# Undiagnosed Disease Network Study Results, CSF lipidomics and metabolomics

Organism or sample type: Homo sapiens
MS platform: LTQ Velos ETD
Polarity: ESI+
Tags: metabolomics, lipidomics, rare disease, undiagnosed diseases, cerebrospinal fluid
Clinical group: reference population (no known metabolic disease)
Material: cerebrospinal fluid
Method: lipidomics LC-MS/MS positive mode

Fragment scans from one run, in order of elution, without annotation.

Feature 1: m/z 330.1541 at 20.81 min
# + (≤ 8 %)
258.0977
# ++ (8–33 %)
186.0581 145.1044
# +++ (> 33 %)
330.1553

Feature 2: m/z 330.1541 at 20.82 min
# ++ (8–33 %)
272.1391 258.0921 237.2371 145.1226
# +++ (> 33 %)
312.2199 311.2113 270.2028 268.2417 207.0229 186.0791

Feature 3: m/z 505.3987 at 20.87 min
# ++ (8–33 %)
371.9053 155.1368
# +++ (> 33 %)
447.2859

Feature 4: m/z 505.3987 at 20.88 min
# ++ (8–33 %)
469.7011 464.0415 449.3759 448.1685 253.0410
# +++ (> 33 %)
497.4680 496.8011 488.4319 487.3667 447.2433

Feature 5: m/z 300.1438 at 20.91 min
# ++ (8–33 %)
245.1767 241.0266 240.1109 207.2550 200.1222 154.1676 108.0637 71.9887
# +++ (> 33 %)
283.2180 282.2300

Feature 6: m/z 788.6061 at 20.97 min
# + (≤ 8 %)
745.4099 730.5275 729.5267
# ++ (8–33 %)
186.0040 185.0081
# +++ (> 33 %)
184.0425

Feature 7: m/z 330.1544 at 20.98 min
# ++ (8–33 %)
313.1700 311.3304 272.1924 258.1224 238.2266 207.1860
# +++ (> 33 %)
312.2188 270.3196 268.3051 186.1340

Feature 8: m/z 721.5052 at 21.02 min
# +++ (> 33 %)
704.4745 687.6795 685.8698 665.0756 663.4674 657.6425 636.4529 603.4283 581.3386 463.4114

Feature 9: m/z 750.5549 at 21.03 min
# ++ (8–33 %)
186.0776 185.0767
# +++ (> 33 %)
184.0733

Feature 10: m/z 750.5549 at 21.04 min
# + (≤ 8 %)
732.5411 664.4651 364.3237 186.0643
# ++ (8–33 %)
663.4308 626.5120 625.5085 185.0229
# +++ (> 33 %)
184.0519

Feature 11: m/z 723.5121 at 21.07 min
# + (≤ 8 %)
662.7114 625.5970 599.5833 598.8284
# ++ (8–33 %)
723.5068 706.4332 705.3889
# +++ (> 33 %)
664.5008 663.4500

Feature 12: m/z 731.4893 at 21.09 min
# + (≤ 8 %)
439.2026
# ++ (8–33 %)
731.4967 663.4547
# +++ (> 33 %)
607.3906 551.3282 495.2656 184.0733

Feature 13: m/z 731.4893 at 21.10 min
# +++ (> 33 %)
663.3635

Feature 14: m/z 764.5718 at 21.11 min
# ++ (8–33 %)
745.4897 623.5497 583.7057 404.2101 185.0467 183.9942
# +++ (> 33 %)
748.6954 747.5035 746.5811 663.4251

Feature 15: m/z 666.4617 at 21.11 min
# ++ (8–33 %)
609.4041 496.2709 442.2124 441.2099 283.2633
# +++ (> 33 %)
610.3998 554.3378 553.3346 498.2752 497.2719

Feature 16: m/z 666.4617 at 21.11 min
# + (≤ 8 %)
553.3796
# ++ (8–33 %)
609.5004 554.3934
# +++ (> 33 %)
610.4240

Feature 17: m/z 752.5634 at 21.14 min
# + (≤ 8 %)
735.5359 733.6670 693.5060 692.5216 664.4460 390.3423
# ++ (8–33 %)
734.5480 389.3252 364.2569
# +++ (> 33 %)
611.5198

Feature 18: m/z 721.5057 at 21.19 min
# ++ (8–33 %)
704.6770 663.4572 635.8931 596.5459 593.1781 185.1424
# +++ (> 33 %)
703.5035 661.5210 186.1165 184.0731

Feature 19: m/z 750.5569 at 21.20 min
# ++ (8–33 %)
733.5901 664.5634 185.0907
# +++ (> 33 %)
692.5936 691.6295 663.4453 626.7757 625.6255 609.5933 184.0571

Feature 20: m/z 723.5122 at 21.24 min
# ++ (8–33 %)
186.0775 185.0768
# +++ (> 33 %)
184.0732

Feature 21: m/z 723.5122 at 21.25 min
# ++ (8–33 %)
704.7151 663.4344 599.5301 186.0514 185.0725
# +++ (> 33 %)
723.5193 706.5054 705.5289 664.5311 184.0298

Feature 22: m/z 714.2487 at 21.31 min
# + (≤ 8 %)
459.0654 445.0793 385.0392 355.0112 207.0265
# ++ (8–33 %)
371.0307 311.0450
# +++ (> 33 %)
237.0177

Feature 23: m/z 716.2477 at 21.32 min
# + (≤ 8 %)
311.0978
# ++ (8–33 %)
238.0799
# +++ (> 33 %)
239.0760 237.0793

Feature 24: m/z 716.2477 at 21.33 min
# + (≤ 8 %)
461.1448 371.0613 312.0850
# ++ (8–33 %)
373.0655 313.0656 311.0267 207.0963
# +++ (> 33 %)
239.0337 238.0417 237.0063

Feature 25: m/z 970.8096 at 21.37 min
# + (≤ 8 %)
182.0323
# ++ (8–33 %)
670.3403 669.6565 558.2125 482.5063 370.1889 369.1826 314.1262
# +++ (> 33 %)
670.6628 614.2751

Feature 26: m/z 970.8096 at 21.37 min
# + (≤ 8 %)
913.8470 671.2589
# ++ (8–33 %)
914.7879 614.2745
# +++ (> 33 %)
670.6512 669.9843

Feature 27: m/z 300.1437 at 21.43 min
# + (≤ 8 %)
239.9996 200.2467 106.0770 101.0714
# ++ (8–33 %)
254.2119 245.1925 241.1135 167.9635
# +++ (> 33 %)
283.2579 282.3021

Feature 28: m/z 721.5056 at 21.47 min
# ++ (8–33 %)
185.0769
# +++ (> 33 %)
184.0733

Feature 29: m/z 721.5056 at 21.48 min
# + (≤ 8 %)
696.7659 636.3620
# ++ (8–33 %)
704.3618 703.4580 685.4760 663.3845 661.5001 185.0205
# +++ (> 33 %)
184.0208

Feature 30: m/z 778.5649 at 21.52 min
# + (≤ 8 %)
743.6220
# ++ (8–33 %)
389.2918 387.2364 386.2597 385.2165
# +++ (> 33 %)
760.4897 394.2555 393.2631 392.2486 390.2401

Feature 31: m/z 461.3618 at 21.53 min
# + (≤ 8 %)
443.3185
# ++ (8–33 %)
321.1244 148.9938
# +++ (> 33 %)
307.1400 303.1157 289.0591 155.0842 141.0805 99.0540 85.0769

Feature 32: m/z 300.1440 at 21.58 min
# + (≤ 8 %)
136.0294
# ++ (8–33 %)
282.1504 265.0955 264.1485 257.2029 240.1296 225.0873 216.1847
# +++ (> 33 %)
283.1311 241.0037

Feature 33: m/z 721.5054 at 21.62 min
# + (≤ 8 %)
650.4695 648.8908 578.0596 512.1531 294.8820 144.9209
# ++ (8–33 %)
633.7742 539.5386 185.0774
# +++ (> 33 %)
184.0733

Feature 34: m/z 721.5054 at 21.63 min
# ++ (8–33 %)
691.4496 675.4670 597.3741
# +++ (> 33 %)
704.4348 703.7140 702.8738 685.3746 663.3336 661.5092 184.1284

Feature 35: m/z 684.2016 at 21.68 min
# ++ (8–33 %)
429.0893 400.9855 342.0187 281.0516 225.0434 149.0452
# +++ (> 33 %)
359.0290 355.0708 341.0184 221.0849

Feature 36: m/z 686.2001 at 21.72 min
# ++ (8–33 %)
431.0873
# +++ (> 33 %)
361.0265 359.0286 357.0677 355.0700 343.0156 342.0182 341.0179 221.0845 149.0450

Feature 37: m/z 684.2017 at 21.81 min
# ++ (8–33 %)
429.0887 400.9851 281.0511 225.0432 149.0450 147.0658
# +++ (> 33 %)
359.0287 355.0703 341.0179 221.0845

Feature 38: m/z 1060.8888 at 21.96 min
# + (≤ 8 %)
245.0940
# ++ (8–33 %)
402.2138
# +++ (> 33 %)
702.6898

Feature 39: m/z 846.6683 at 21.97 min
# + (≤ 8 %)
627.5329 505.3484 501.4052 275.9674 270.1490 146.9820 104.1073
# +++ (> 33 %)
506.3597 504.3446 184.0733

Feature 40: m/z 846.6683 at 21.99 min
# + (≤ 8 %)
827.8364 786.5151
# ++ (8–33 %)
828.6224 811.6793 787.6088 506.3694
# +++ (> 33 %)
810.6577 788.6145 504.3220

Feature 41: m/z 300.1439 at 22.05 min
# ++ (8–33 %)
272.2891 155.1982
# +++ (> 33 %)
255.1506 243.2249 240.1881 232.1772 200.1687 189.1093 106.1192 93.0541

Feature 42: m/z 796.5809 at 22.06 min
# + (≤ 8 %)
745.5125 358.3098 341.3046 203.1793 119.0857 109.1010 95.0853
# ++ (8–33 %)
655.5660 184.0734
# +++ (> 33 %)
796.5739

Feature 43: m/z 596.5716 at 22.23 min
# ++ (8–33 %)
577.1961 568.7252 560.4952 537.3839 536.2861 447.3815
# +++ (> 33 %)
579.3619 578.4802 561.3225 538.4746

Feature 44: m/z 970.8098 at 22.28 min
# + (≤ 8 %)
314.1264
# ++ (8–33 %)
671.6676 670.3406 615.2803 558.2128 482.5066 370.1890 369.1828
# +++ (> 33 %)
670.6631 614.2754

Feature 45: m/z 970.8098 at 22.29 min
# + (≤ 8 %)
913.9095
# ++ (8–33 %)
914.7971 614.3046
# +++ (> 33 %)
670.6841 669.9907

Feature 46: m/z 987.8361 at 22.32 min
# +++ (> 33 %)
970.8022

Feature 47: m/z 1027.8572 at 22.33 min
# +++ (> 33 %)
712.9542 670.6603 614.2778 606.2040 503.1855 480.3113 429.1748 289.2876 281.2663 224.2556

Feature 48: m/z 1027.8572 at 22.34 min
# + (≤ 8 %)
669.6955
# ++ (8–33 %)
968.8606
# +++ (> 33 %)
970.8639 969.8661

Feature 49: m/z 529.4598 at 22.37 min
# + (≤ 8 %)
473.3496 357.3462 259.1544
# ++ (8–33 %)
399.3028 219.1666 167.0497 149.0182
# +++ (> 33 %)
487.4793 417.3112

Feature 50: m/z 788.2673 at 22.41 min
# + (≤ 8 %)
311.0981
# +++ (> 33 %)
237.0793 184.0733

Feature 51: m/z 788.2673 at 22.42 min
# + (≤ 8 %)
533.0607 445.1385 429.1146 385.0326
# ++ (8–33 %)
371.0342 355.0104 311.0663 207.0191 184.0302
# +++ (> 33 %)
237.0157

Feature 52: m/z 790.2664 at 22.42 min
# + (≤ 8 %)
612.6082
# ++ (8–33 %)
280.2636 250.2531 239.0761 238.0798 184.0734
# +++ (> 33 %)
262.2530 237.0793

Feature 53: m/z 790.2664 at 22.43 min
# ++ (8–33 %)
612.6942 239.0318 238.0363
# +++ (> 33 %)
628.6144 610.6114 262.2568 237.0457

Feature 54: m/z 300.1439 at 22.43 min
# + (≤ 8 %)
257.1035 241.2760 203.2571
# ++ (8–33 %)
265.1121 245.0133 240.1452 188.1798 168.0928
# +++ (> 33 %)
283.2275 282.3469

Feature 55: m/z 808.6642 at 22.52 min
# + (≤ 8 %)
749.5673 264.2686 146.9816
# ++ (8–33 %)
808.6609 790.4584 625.5718 262.2526 186.0778 185.0768
# +++ (> 33 %)
184.0732

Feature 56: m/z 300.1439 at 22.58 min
# ++ (8–33 %)
241.1855 240.2193 232.0680 225.2425 136.8474 123.1474 110.1316 69.9850
# +++ (> 33 %)
282.2962 168.1052

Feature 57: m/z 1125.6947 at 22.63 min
# +++ (> 33 %)
1125.6846 1067.4950 1011.4849 955.4395 899.3951

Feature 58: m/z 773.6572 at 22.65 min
# ++ (8–33 %)
755.6649
# +++ (> 33 %)
184.0744

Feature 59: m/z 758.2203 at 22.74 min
# ++ (8–33 %)
359.0285 225.0430 147.0656
# +++ (> 33 %)
415.0367 355.0700 341.0176 299.0617 281.0511 221.0843 149.0448

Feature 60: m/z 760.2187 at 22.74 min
# +++ (> 33 %)
343.0153 342.0181 341.0176 299.0619 283.0482 282.0515 281.0511 221.0844 149.0448 147.0656

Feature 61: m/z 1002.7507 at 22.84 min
# + (≤ 8 %)
985.6993 282.2788
# ++ (8–33 %)
984.7048 983.7039 262.2527
# +++ (> 33 %)
254.2479

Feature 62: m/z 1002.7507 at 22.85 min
# + (≤ 8 %)
985.6544 983.6928 748.6238
# ++ (8–33 %)
984.6400 749.4992 651.4680 282.2078
# +++ (> 33 %)
254.1937

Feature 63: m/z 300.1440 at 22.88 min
# + (≤ 8 %)
257.8757 239.9218 205.1430 191.0209 142.0882
# ++ (8–33 %)
245.1673
# +++ (> 33 %)
283.2679 282.2836

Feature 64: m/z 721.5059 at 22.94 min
# ++ (8–33 %)
673.0282 625.4630 533.3567 532.1893 503.7455 378.3674 282.8686 180.9919 134.1613
# +++ (> 33 %)
667.4836

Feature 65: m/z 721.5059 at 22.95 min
# ++ (8–33 %)
702.6703 665.5240 661.5392 660.5635 636.4564 437.2072
# +++ (> 33 %)
704.4694 703.5433 685.4854 663.4280

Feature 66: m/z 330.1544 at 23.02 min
# ++ (8–33 %)
313.1984 272.2383 256.2008 145.1528
# +++ (> 33 %)
312.2330 311.3279 270.2119 268.2774 207.1265 186.0180

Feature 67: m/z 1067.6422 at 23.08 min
# ++ (8–33 %)
1011.5833 787.3270
# +++ (> 33 %)
955.5175 899.4562 843.3929

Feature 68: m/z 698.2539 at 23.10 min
# ++ (8–33 %)
369.1225 299.0622 239.0953 207.0328 147.0659
# +++ (> 33 %)
295.1035 281.0515 225.0433 221.0847 149.0451

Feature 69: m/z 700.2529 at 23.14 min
# ++ (8–33 %)
295.1034 283.0485 223.0810 222.0850 147.0658
# +++ (> 33 %)
281.0513 225.0433 221.0845 207.0327 149.0450

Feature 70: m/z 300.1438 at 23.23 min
# ++ (8–33 %)
273.1521 272.2271 258.0958 244.2629 179.1904 123.1510 95.0997
# +++ (> 33 %)
283.3067 282.3393 240.1991

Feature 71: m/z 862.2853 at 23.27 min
# + (≤ 8 %)
802.6077 679.6187 311.0982
# ++ (8–33 %)
678.6148 528.3126
# +++ (> 33 %)
237.0792

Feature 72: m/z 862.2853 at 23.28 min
# + (≤ 8 %)
844.6588 459.1534 445.1516
# ++ (8–33 %)
371.0496 355.0180 311.0799 207.0678
# +++ (> 33 %)
803.7247 802.6685 237.0133

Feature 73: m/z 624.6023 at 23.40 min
# +++ (> 33 %)
607.2842 606.5041 596.7896 588.4470 568.2750 564.4384 314.3117 313.3753 268.2595 156.1484

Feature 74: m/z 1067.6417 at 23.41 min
# ++ (8–33 %)
1011.5809 899.4565
# +++ (> 33 %)
955.5184

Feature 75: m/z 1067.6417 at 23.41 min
# ++ (8–33 %)
956.5422 955.5888
# +++ (> 33 %)
1012.5006 1011.7183

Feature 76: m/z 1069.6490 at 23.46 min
# ++ (8–33 %)
1013.5875 956.5227 901.4630 900.4607
# +++ (> 33 %)
957.5253

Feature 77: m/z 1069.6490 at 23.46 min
# + (≤ 8 %)
956.6206
# ++ (8–33 %)
1012.9936 957.6147
# +++ (> 33 %)
1013.6486

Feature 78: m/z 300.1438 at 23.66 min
# ++ (8–33 %)
297.8986 258.0814 244.1331 184.0999 167.9897 153.0829 109.0923
# +++ (> 33 %)
283.2853 241.9762 240.1213

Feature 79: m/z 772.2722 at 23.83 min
# ++ (8–33 %)
369.1218 299.0618 295.1030 239.0950 207.0324 149.0448 147.0657
# +++ (> 33 %)
281.0511 225.0430 221.0844

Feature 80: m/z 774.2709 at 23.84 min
# ++ (8–33 %)
295.1030 239.0953 223.0812 222.0847 207.0325 147.0656
# +++ (> 33 %)
281.0511 225.0431 221.0844 149.0448

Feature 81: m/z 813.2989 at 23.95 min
# + (≤ 8 %)
659.4698 406.3496 199.0849 183.1788 102.0490
# ++ (8–33 %)
513.3535 266.1310 265.2722 264.2680
# +++ (> 33 %)
184.0733

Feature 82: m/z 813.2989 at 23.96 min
# ++ (8–33 %)
633.7057 631.6982
# +++ (> 33 %)
796.5640 795.6670 794.7234 754.5839 651.6285 650.7036 632.6943 184.0302

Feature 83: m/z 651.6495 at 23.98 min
# ++ (8–33 %)
633.5633 593.5665 367.2420 267.1796 211.1208 201.1858 199.1687 197.0918 159.0859
# +++ (> 33 %)
341.2719

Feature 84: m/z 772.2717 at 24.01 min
# ++ (8–33 %)
355.0694 299.0616 295.1029 239.0948 207.0323 149.0448 147.0656
# +++ (> 33 %)
281.0510 225.0429 221.0843

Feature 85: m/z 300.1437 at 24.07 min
# + (≤ 8 %)
242.1140 115.0778
# ++ (8–33 %)
270.2771 243.3007 240.1310 199.0315 190.2018 92.9178
# +++ (> 33 %)
283.2499 282.1177

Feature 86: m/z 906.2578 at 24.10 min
# ++ (8–33 %)
429.0884 299.0617 225.0430 147.0656
# +++ (> 33 %)
359.0285 355.0701 341.0178 281.0511 221.0844 149.0448

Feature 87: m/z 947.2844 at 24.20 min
# ++ (8–33 %)
930.6197 910.7614 897.6082 888.6053 852.6624 709.4909
# +++ (> 33 %)
929.7671 928.7896 911.6435 889.6553

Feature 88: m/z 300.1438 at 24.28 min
# ++ (8–33 %)
282.3150 254.2066 242.9124 241.7614 240.0700 215.1190 206.1921 200.0703 158.2029
# +++ (> 33 %)
283.2785

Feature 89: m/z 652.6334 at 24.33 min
# +++ (> 33 %)
634.7681 622.2111 588.2301 543.0481 389.2721 317.1687 316.3407 187.1970 144.8483 95.0853

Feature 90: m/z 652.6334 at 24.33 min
# ++ (8–33 %)
616.5745 596.4200 592.5334 386.3871 383.3104 367.2448 337.3989
# +++ (> 33 %)
635.5308 634.4531 594.4668

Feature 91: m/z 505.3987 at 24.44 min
# ++ (8–33 %)
496.2197 463.3743 446.9982 445.6682 385.2225
# +++ (> 33 %)
497.0986 488.3802 487.4944 407.2765 253.0869

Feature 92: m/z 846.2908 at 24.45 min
# ++ (8–33 %)
355.0706 299.0620 295.1032 239.0951 207.0326 149.0450 147.0658
# +++ (> 33 %)
281.0513 225.0431 221.0845

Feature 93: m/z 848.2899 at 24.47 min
# ++ (8–33 %)
295.1029 239.0951 223.0807 222.0849 207.0322 147.0656
# +++ (> 33 %)
281.0510 225.0429 221.0843 149.0448

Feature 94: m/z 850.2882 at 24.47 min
# ++ (8–33 %)
283.0485 281.0513 227.0391 226.0431
# +++ (> 33 %)
225.0429 223.0813 222.0849 221.0843 207.0324 149.0448

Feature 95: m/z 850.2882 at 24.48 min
# +++ (> 33 %)
833.2143 371.0856 370.1243 369.1133 297.0494 296.0787 295.0487 223.0245 222.0619 221.0503

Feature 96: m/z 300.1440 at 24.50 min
# + (≤ 8 %)
255.1922 245.1124
# ++ (8–33 %)
240.9644 240.0266 228.0539 200.1140
# +++ (> 33 %)
283.1010 282.1822

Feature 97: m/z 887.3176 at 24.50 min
# + (≤ 8 %)
797.5790
# ++ (8–33 %)
796.5739
# +++ (> 33 %)
869.6168 868.6151

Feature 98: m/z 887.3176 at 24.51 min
# + (≤ 8 %)
870.6401 851.6709 829.6456 827.5610 797.6809 796.6949
# +++ (> 33 %)
869.6146 868.6573

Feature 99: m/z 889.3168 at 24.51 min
# ++ (8–33 %)
669.5585 596.1367 478.1261 380.4663 298.7050 150.0188
# +++ (> 33 %)
871.6133 870.6174

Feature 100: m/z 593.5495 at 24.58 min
# + (≤ 8 %)
575.5906 327.3302 310.2995 249.2422 151.1454 137.0998
# ++ (8–33 %)
309.3408 267.2536 253.2532
# +++ (> 33 %)
593.5583

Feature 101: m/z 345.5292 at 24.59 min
# ++ (8–33 %)
309.1327 304.0402 289.1157 287.9157 287.0858 286.1220 285.2136 186.1316
# +++ (> 33 %)
328.2082 327.1840

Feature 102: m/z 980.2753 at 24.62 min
# ++ (8–33 %)
225.0431 147.0657
# +++ (> 33 %)
415.0369 359.0287 355.0702 341.0178 299.0619 281.0512 221.0844 149.0449

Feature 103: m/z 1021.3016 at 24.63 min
# ++ (8–33 %)
1005.8666 1003.6765 986.5776 984.6538 961.8274 740.6545
# +++ (> 33 %)
1004.8499 964.8071 963.8441 839.7947

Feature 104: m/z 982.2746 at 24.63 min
# +++ (> 33 %)
359.0286 355.0699 343.0151 341.0176 299.0616 281.0510 225.0430 221.0841 149.0447 147.0657

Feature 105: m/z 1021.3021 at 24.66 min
# +++ (> 33 %)
608.9393 584.5271 394.9019 374.2421 372.9358 308.3065 290.1038 282.2802 237.1512 138.1017

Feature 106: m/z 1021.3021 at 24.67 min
# +++ (> 33 %)
1003.7508 1002.7619 985.5214 963.7582 962.7696 961.0206 902.7994 663.7479 310.3439 282.3490

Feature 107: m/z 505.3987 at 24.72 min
# + (≤ 8 %)
386.1286
# ++ (8–33 %)
469.3458 447.1141 445.3110 269.0176
# +++ (> 33 %)
505.3943 497.0574 488.2255 487.3902 253.0478

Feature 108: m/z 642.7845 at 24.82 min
# + (≤ 8 %)
625.4573 323.3020 249.2047 170.2106 151.1805 137.0762
# ++ (8–33 %)
267.2123
# +++ (> 33 %)
642.7789

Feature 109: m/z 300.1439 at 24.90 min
# ++ (8–33 %)
272.0739 271.2314 259.0154 243.2701 240.9966 171.0254 168.0859
# +++ (> 33 %)
283.3017 282.3049 245.0261

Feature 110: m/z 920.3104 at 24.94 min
# ++ (8–33 %)
355.0697 299.0617 295.1032 239.0948 207.0323 149.0448 147.0656
# +++ (> 33 %)
281.0510 225.0429 221.0842

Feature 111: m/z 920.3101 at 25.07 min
# ++ (8–33 %)
355.0704 299.0618 295.1031 239.0950 149.0449 147.0656
# +++ (> 33 %)
281.0512 225.0430 221.0844 207.0324

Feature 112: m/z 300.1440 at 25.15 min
# + (≤ 8 %)
270.1100 186.0234 168.1772
# ++ (8–33 %)
283.1323 254.2781 245.1153 239.9390 229.1024 226.2804
# +++ (> 33 %)
282.2462

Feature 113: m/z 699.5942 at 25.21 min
# + (≤ 8 %)
269.2277
# ++ (8–33 %)
375.2255
# +++ (> 33 %)
681.4512 429.2345 357.2131

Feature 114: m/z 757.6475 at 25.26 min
# + (≤ 8 %)
740.4805
# ++ (8–33 %)
739.5187 521.2934 505.3006 285.0093 271.0310 266.9991 105.0003
# +++ (> 33 %)
269.0143 253.0197

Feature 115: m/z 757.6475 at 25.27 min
# ++ (8–33 %)
740.6335 721.5768 523.2850 521.2609 508.5483 506.3401 253.0335
# +++ (> 33 %)
739.6494 699.5486 505.2523

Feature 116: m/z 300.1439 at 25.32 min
# ++ (8–33 %)
199.0453
# +++ (> 33 %)
255.1454 254.1447 243.0765 240.1627 238.2327 231.8457 216.9897 178.8249 170.9799

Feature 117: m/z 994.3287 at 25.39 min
# ++ (8–33 %)
299.0618 282.0515 239.0950 222.0850 147.0656
# +++ (> 33 %)
281.0512 225.0430 221.0844 207.0325 149.0449

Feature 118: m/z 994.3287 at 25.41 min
# ++ (8–33 %)
355.0701 299.0617 295.1029 239.0949 147.0656
# +++ (> 33 %)
281.0510 225.0429 221.0843 207.0324 149.0448
